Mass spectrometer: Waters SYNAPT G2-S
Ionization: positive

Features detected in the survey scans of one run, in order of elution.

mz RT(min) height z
167.070 7.24 8.5e2 -
127.086 7.24 7.8e2 -
175.144 7.24 7.8e2 -
761.220 7.24 6.6e2 -
138.022 7.24 4.6e2 -
302.087 7.26 1.9e3 1
346.125 7.26 7.1e2 1
177.055 7.26 5.6e2 -
293.080 7.26 5.3e2 -
199.144 7.26 4.7e2 -
533.259 7.29 2.4e3 1
289.115 7.29 1.6e3 1
305.088 7.29 1.5e3 1
280.091 7.29 1.2e3 -
184.074 7.29 1.2e3 -
524.234 7.29 1.0e3 -
254.069 7.29 8.5e2 -
267.598 7.29 5.5e2 -
267.619 7.29 5.1e2 -
317.161 7.31 1.9e3 -
426.197 7.31 7.5e2 -
345.175 7.31 5.3e2 -
110.072 7.31 4.8e2 -
267.548 7.31 4.7e2 -
118.086 7.31 4.5e2 -
168.065 7.32 2.2e3 -
145.049 7.32 1.7e3 -
267.685 7.32 1.1e3 -
167.034 7.32 8.2e2 -
342.136 7.32 6.3e2 -
324.103 7.32 5.5e2 -
325.113 7.34 1.8e3 -
233.150 7.34 1.8e3 -
738.374 7.34 8.8e2 1
267.490 7.34 6.0e2 -
292.102 7.36 1.5e3 1
330.191 7.36 1.4e3 -
171.113 7.36 9.3e2 -
121.028 7.36 7.7e2 -
185.056 7.36 7.2e2 -
196.061 7.36 6.1e2 -
408.148 7.36 5.7e2 -
127.039 7.38 9.0e2 -
331.161 7.38 8.2e2 -
137.060 7.38 7.2e2 -
357.213 7.38 7.0e2 -
197.080 7.38 6.5e2 -
267.644 7.39 7.2e2 -
190.017 7.39 7.2e2 -
147.113 7.39 6.0e2 -
459.196 7.39 5.5e2 -
179.070 7.39 5.2e2 -
679.385 7.41 1.8e3 2
239.139 7.41 8.7e2 -
267.639 7.41 8.5e2 -
254.102 7.41 8.3e2 -
173.099 7.41 8.1e2 -
134.097 7.41 6.6e2 -
267.540 7.41 4.5e2 -
377.145 7.43 1.2e3 -
304.149 7.43 6.7e2 -
267.111 7.43 5.7e2 -
276.191 7.43 5.5e2 -
267.336 7.43 5.5e2 -
360.152 7.43 4.7e2 -
166.122 7.43 4.6e2 -
626.313 7.44 2.0e3 1
180.102 7.44 9.0e2 -
267.563 7.44 7.7e2 -
164.107 7.44 7.2e2 -
267.582 7.44 7.0e2 -
249.123 7.46 2.2e3 1
154.086 7.46 1.9e3 1
179.118 7.46 1.2e3 -
289.116 7.46 1.1e3 -
267.700 7.46 8.4e2 -
267.655 7.46 8.0e2 -
128.107 7.46 7.9e2 -
267.751 7.46 6.4e2 -
314.122 7.46 5.6e2 -
272.043 7.46 4.7e2 -
267.735 7.46 4.6e2 -
267.721 7.46 4.4e2 -
229.130 7.48 1.7e3 -
267.614 7.48 1.3e3 -
267.674 7.48 9.0e2 -
267.589 7.48 8.7e2 -
764.869 7.48 6.2e2 2
267.502 7.48 5.9e2 -
267.467 7.48 5.7e2 -
110.096 7.48 5.2e2 -
221.128 7.48 4.6e2 -
707.223 7.50 2.0e3 1
267.631 7.50 9.9e2 -
267.795 7.50 6.2e2 -
442.097 7.50 6.0e2 -
596.306 7.50 5.6e2 -
260.124 7.51 6.7e2 -
360.148 7.51 6.3e2 -
267.666 7.51 5.2e2 -
163.060 7.53 2.3e3 -
707.219 7.53 1.8e3 1
327.155 7.53 1.7e3 -
343.123 7.53 1.2e3 1
185.056 7.53 9.0e2 -
168.029 7.53 7.9e2 -
256.093 7.53 7.3e2 -
159.077 7.53 7.3e2 -
596.300 7.53 7.0e2 -
685.241 7.53 4.7e2 -
336.107 7.56 9.0e2 1
208.028 7.56 8.3e2 -
160.076 7.56 8.1e2 -
190.016 7.56 8.0e2 -
168.065 7.56 7.2e2 -
177.102 7.56 6.9e2 -
174.076 7.56 6.7e2 -
835.232 7.56 5.8e2 -
242.114 7.56 4.8e2 -
126.022 7.56 4.7e2 -
240.170 7.56 4.6e2 -
296.160 7.58 2.6e3 -
256.118 7.58 1.4e3 -
304.151 7.58 1.2e3 -
138.973 7.58 8.7e2 -
238.107 7.58 8.3e2 -
368.155 7.58 7.9e2 -
234.097 7.58 7.9e2 -
128.071 7.58 7.9e2 -
340.160 7.58 7.8e2 -
269.115 7.58 7.3e2 -
216.087 7.58 6.5e2 -
326.131 7.58 5.9e2 -
314.159 7.58 5.5e2 -
298.101 7.58 5.4e2 -
299.124 7.58 5.1e2 -
358.185 7.58 4.7e2 -
240.135 7.58 4.6e2 -
276.119 7.59 1.5e3 1
213.123 7.59 1.3e3 -
301.140 7.59 1.2e3 -
311.124 7.59 1.2e3 -
176.092 7.59 1.0e3 -
386.166 7.59 9.5e2 -
232.118 7.59 8.9e2 -
262.104 7.59 8.1e2 -
211.058 7.59 7.9e2 -
258.097 7.59 7.8e2 -
246.111 7.59 7.2e2 -
313.140 7.59 7.0e2 -
253.154 7.59 6.9e2 -
204.087 7.59 6.5e2 -
257.114 7.59 6.2e2 -
317.171 7.59 5.0e2 -
357.166 7.61 2.0e3 1
268.118 7.61 1.4e3 -
283.129 7.61 1.2e3 -
383.203 7.61 1.0e3 -
340.153 7.61 8.6e2 -
416.158 7.61 8.4e2 -
272.113 7.61 7.4e2 -
341.134 7.61 6.2e2 -
285.144 7.61 6.2e2 -
219.047 7.61 5.6e2 -
208.063 7.61 4.4e2 -
306.154 7.63 1.6e3 -
275.160 7.63 1.6e3 -
336.165 7.63 9.5e2 1
212.092 7.63 9.0e2 -
384.187 7.63 7.3e2 -
265.085 7.63 6.5e2 -
456.151 7.63 6.1e2 -
275.124 7.63 5.1e2 -
331.077 7.63 4.9e2 -
323.120 7.63 4.8e2 -
243.098 7.63 4.6e2 -
295.128 7.64 1.2e3 -
227.110 7.64 9.8e2 -
215.139 7.64 8.6e2 -
314.162 7.64 7.2e2 -
241.119 7.64 6.5e2 -
424.183 7.64 5.7e2 -
379.151 7.64 5.4e2 -
284.160 7.64 5.3e2 -
203.103 7.64 5.2e2 -
260.171 7.64 4.8e2 -
261.145 7.66 1.8e3 -
340.063 7.66 1.0e3 -
585.287 7.66 9.5e2 -
166.097 7.66 6.0e2 -
370.150 7.66 5.9e2 -
242.102 7.66 5.5e2 -
255.105 7.66 5.4e2 -
241.032 7.66 5.1e2 -
258.145 7.66 5.0e2 -
313.053 7.68 1.7e3 -
101.059 7.68 1.1e3 -
761.218 7.68 9.0e2 1
237.037 7.68 7.9e2 -
380.155 7.68 7.8e2 -
253.118 7.68 7.6e2 -
247.129 7.68 7.5e2 -
192.032 7.68 6.8e2 -
118.086 7.68 6.0e2 -
224.092 7.68 6.0e2 -
812.440 7.68 5.2e2 -
187.108 7.68 5.1e2 -
168.066 7.70 1.5e3 -
459.477 7.70 5.7e2 -
422.195 7.71 2.5e3 1
174.040 7.71 9.7e2 -
290.132 7.71 7.0e2 -
259.140 7.71 6.7e2 -
300.149 7.71 5.5e2 -
835.243 7.71 4.9e2 -
218.114 7.73 2.4e3 -
360.201 7.73 1.5e3 1
227.092 7.73 1.3e3 -
260.149 7.73 7.4e2 -
611.187 7.73 6.5e2 -
276.107 7.73 5.7e2 -
362.217 7.75 1.7e3 -
184.097 7.75 1.0e3 -
327.097 7.75 1.0e3 -
238.068 7.75 7.1e2 -
240.086 7.75 6.8e2 -
246.107 7.75 6.4e2 -
291.155 7.75 6.3e2 -
279.092 7.75 5.9e2 -
321.082 7.75 5.6e2 -
299.122 7.75 5.3e2 -
311.123 7.76 1.9e3 -
271.129 7.76 1.7e3 -
514.533 7.76 1.5e3 -
170.081 7.76 1.2e3 -
269.146 7.76 6.9e2 -
244.129 7.76 6.4e2 -
316.053 7.76 6.4e2 -
322.150 7.76 6.3e2 -
209.129 7.76 5.3e2 -
317.062 7.76 5.0e2 -
451.251 7.76 4.9e2 -
207.113 7.76 4.9e2 -
302.160 7.78 1.6e3 -
211.058 7.78 9.3e2 -
224.103 7.78 8.7e2 -
216.101 7.78 7.1e2 -
315.155 7.78 7.0e2 -
339.093 7.78 5.2e2 -
155.045 7.78 4.9e2 -
346.186 7.78 4.5e2 -
261.108 7.80 1.6e3 -
190.107 7.80 1.6e3 -
340.063 7.80 1.5e3 -
486.196 7.80 1.4e3 1
393.100 7.80 7.1e2 -
329.138 7.80 6.8e2 -
517.090 7.80 6.3e2 -
141.055 7.80 5.4e2 -
320.148 7.80 5.3e2 -
231.124 7.80 5.0e2 -
291.156 7.83 2.0e3 -
160.040 7.83 9.1e2 -
178.050 7.83 8.4e2 -
761.220 7.83 8.4e2 -
835.238 7.83 7.4e2 -
362.149 7.83 5.8e2 -
243.133 7.83 5.1e2 -
162.022 7.84 1.8e3 -
404.058 7.84 1.4e3 -
420.032 7.84 1.2e3 -
237.037 7.84 8.3e2 -
256.093 7.84 7.3e2 -
687.200 7.84 6.8e2 -
260.114 7.84 5.9e2 -
277.103 7.84 5.9e2 -
215.140 7.84 5.3e2 -
167.034 7.84 5.1e2 -
222.097 7.84 5.1e2 -
164.037 7.84 4.9e2 -
132.045 7.84 4.5e2 -
366.064 7.86 1.4e3 -
357.073 7.86 6.3e2 -
612.179 7.86 5.7e2 -
262.049 7.86 5.5e2 -
246.156 7.86 5.2e2 -
251.102 7.86 5.1e2 -
297.108 7.88 1.2e3 -
356.182 7.88 1.2e3 1
204.123 7.88 1.1e3 -
361.088 7.88 9.9e2 -
368.061 7.88 8.5e2 -
365.144 7.88 7.2e2 -
233.114 7.88 5.9e2 -
370.060 7.88 5.8e2 -
320.131 7.88 5.7e2 -
271.139 7.88 5.6e2 -
422.195 7.90 2.5e3 -
290.135 7.90 1.3e3 -
273.076 7.90 1.3e3 -
198.076 7.90 7.5e2 -
431.249 7.90 6.3e2 -
250.118 7.90 5.8e2 -
150.056 7.90 5.0e2 -
180.087 7.90 4.7e2 -
501.122 7.90 4.4e2 -
327.096 7.91 1.6e3 -
238.069 7.91 1.5e3 -
311.122 7.91 1.4e3 -
242.015 7.91 1.1e3 -
184.097 7.91 9.2e2 -
517.094 7.91 5.6e2 -
127.087 7.91 4.9e2 -
252.021 7.91 4.8e2 -
177.123 7.91 4.6e2 -
496.166 7.93 1.7e3 -
511.250 7.93 1.1e3 -
268.079 7.93 9.3e2 -
325.139 7.93 4.8e2 -
287.143 7.95 2.0e3 -
230.102 7.95 1.9e3 -
175.039 7.95 6.8e2 -
242.065 7.95 6.0e2 -
147.044 7.95 5.2e2 -
302.159 7.96 1.7e3 -
226.070 7.96 1.1e3 -
610.189 7.96 6.1e2 -
288.145 7.98 1.8e3 -
404.059 7.98 1.6e3 -
420.033 7.98 1.5e3 -
144.066 7.98 1.4e3 -
178.050 7.98 1.4e3 -
160.040 7.98 8.9e2 -
188.035 7.98 7.0e2 -
364.064 7.98 6.2e2 -
201.066 7.98 6.0e2 -
541.260 7.98 5.8e2 -
197.045 7.98 5.7e2 -
155.082 8.00 1.4e3 -
486.196 8.00 1.3e3 -
212.103 8.00 1.0e3 -
612.187 8.00 8.4e2 -
425.239 8.00 7.2e2 -
272.077 8.00 6.0e2 -
301.151 8.00 5.0e2 -
290.087 8.02 2.3e3 -
151.076 8.02 1.4e3 -
168.102 8.02 1.2e3 -
344.134 8.02 1.2e3 -
348.091 8.02 7.8e2 -
308.097 8.02 7.1e2 -
250.155 8.02 6.2e2 -
232.083 8.02 6.0e2 -
401.120 8.02 5.0e2 -
176.092 8.03 1.8e3 -
211.072 8.03 1.6e3 -
259.093 8.03 1.4e3 -
568.272 8.03 1.4e3 1
312.156 8.03 9.7e2 -
265.085 8.03 8.5e2 -
449.107 8.03 7.1e2 -
598.281 8.03 6.3e2 -
288.081 8.03 5.6e2 -
381.117 8.03 4.8e2 -
269.025 8.03 4.4e2 -
300.155 8.05 9.8e2 1
268.135 8.05 9.5e2 -
636.084 8.05 5.0e2 -
360.070 8.05 4.9e2 -
231.068 8.07 9.0e2 -
312.106 8.07 6.8e2 -
197.139 8.07 5.7e2 -
328.080 8.07 5.3e2 -
383.190 8.07 5.1e2 -
204.032 8.07 4.8e2 -
251.140 8.07 4.6e2 -
255.065 8.10 2.5e3 -
270.101 8.10 1.3e3 -
447.091 8.10 1.2e3 -
238.038 8.10 8.8e2 -
126.022 8.10 8.5e2 -
214.072 8.10 6.0e2 -
297.094 8.10 5.8e2 -
276.107 8.10 5.6e2 -
192.032 8.10 5.5e2 -
194.045 8.10 5.2e2 -
272.113 8.10 5.1e2 -
196.060 8.11 2.1e3 -
440.213 8.11 1.3e3 1
255.084 8.11 1.2e3 -
227.103 8.11 8.9e2 -
171.077 8.11 8.6e2 -
299.110 8.11 7.0e2 -
102.055 8.11 6.0e2 -
413.239 8.13 2.2e3 1
210.038 8.13 7.5e2 -
274.058 8.13 6.5e2 -
129.054 8.13 5.9e2 -
320.144 8.13 4.7e2 -
231.086 8.13 4.7e2 -
